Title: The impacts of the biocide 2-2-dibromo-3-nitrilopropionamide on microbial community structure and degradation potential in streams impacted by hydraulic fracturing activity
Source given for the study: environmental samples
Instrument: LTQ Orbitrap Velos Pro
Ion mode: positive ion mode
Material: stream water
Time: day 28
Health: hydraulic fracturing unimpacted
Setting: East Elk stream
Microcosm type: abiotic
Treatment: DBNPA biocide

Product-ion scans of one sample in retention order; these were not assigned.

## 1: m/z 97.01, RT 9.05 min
ions = {
    51.1151: 53,
    53.7627: 46,
    59.6591: 50,
    60.8597: 40,
    65.3969: 48,
    66.3508: 46,
    66.5042: 52,
    74.8777: 44,
    76.5569: 49,
    78.9970: 999,
    89.4949: 45,
    92.1320: 46,
    97.0076: 180
}

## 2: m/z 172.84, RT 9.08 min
ions = {
    87.0917: 72,
    96.9609: 108,
    111.0441: 246,
    114.9715: 131,
    120.0236: 490,
    124.9559: 114,
    126.9716: 525,
    128.9507: 106,
    131.9504: 179,
    142.9665: 438,
    149.9612: 83,
    154.8612: 49,
    155.0703: 999,
    155.1180: 44
}

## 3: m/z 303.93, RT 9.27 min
ions = {
    119.9747: 49,
    120.0235: 999,
    204.0443: 320,
    220.0390: 366,
    232.0391: 665,
    233.0419: 67,
    248.0343: 175,
    262.8568: 220,
    275.0443: 97,
    275.9601: 42,
    276.0289: 577,
    277.0317: 82,
    280.8429: 53,
    280.8674: 142,
    285.8282: 79,
    285.8749: 51,
    285.9445: 61,
    286.7889: 73,
    286.8854: 53,
    286.8915: 53
}

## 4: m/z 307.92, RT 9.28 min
ions = {
    119.9507: 42,
    120.0237: 999,
    289.8249: 64,
    289.8655: 41
}

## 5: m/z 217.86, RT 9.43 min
ions = {
    107.9443: 91,
    109.9422: 110,
    111.0440: 47,
    111.0804: 47,
    120.0235: 300,
    135.9393: 77,
    136.9471: 399,
    137.9371: 83,
    138.9450: 345,
    155.0702: 999,
    156.0736: 128,
    173.0807: 232,
    199.0964: 361,
    199.8527: 381,
    200.0997: 64
}

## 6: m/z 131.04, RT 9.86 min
ions = {
    112.9559: 999,
    120.0236: 393
}

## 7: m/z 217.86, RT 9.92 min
ions = {
    107.9444: 301,
    109.9423: 290,
    120.0236: 257,
    135.9394: 223,
    136.9472: 929,
    137.9373: 219,
    138.9451: 999,
    155.0703: 531,
    156.0737: 82,
    173.0809: 113,
    199.0965: 244,
    199.8527: 50,
    200.1001: 46
}

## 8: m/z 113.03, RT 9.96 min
ions = {
    50.9014: 311,
    50.9500: 324,
    52.0490: 290,
    53.0320: 463,
    53.9038: 277,
    72.9372: 620,
    79.8846: 367,
    87.0195: 405,
    95.0493: 999
}

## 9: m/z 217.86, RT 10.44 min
ions = {
    107.9444: 243,
    109.9424: 275,
    120.0237: 65,
    135.9394: 197,
    136.9473: 919,
    137.9373: 233,
    138.9452: 999
}

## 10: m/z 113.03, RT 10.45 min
ions = {
    54.9471: 349,
    63.9606: 353,
    76.9868: 441,
    88.9030: 466,
    95.0490: 999,
    108.0848: 409
}

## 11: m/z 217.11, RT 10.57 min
ions = {
    107.9445: 276,
    109.9424: 283,
    120.0238: 47,
    135.9395: 211,
    136.9473: 939,
    137.9374: 239,
    138.9452: 999
}

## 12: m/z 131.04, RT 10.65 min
ions = {
    112.9558: 999,
    120.0236: 353
}
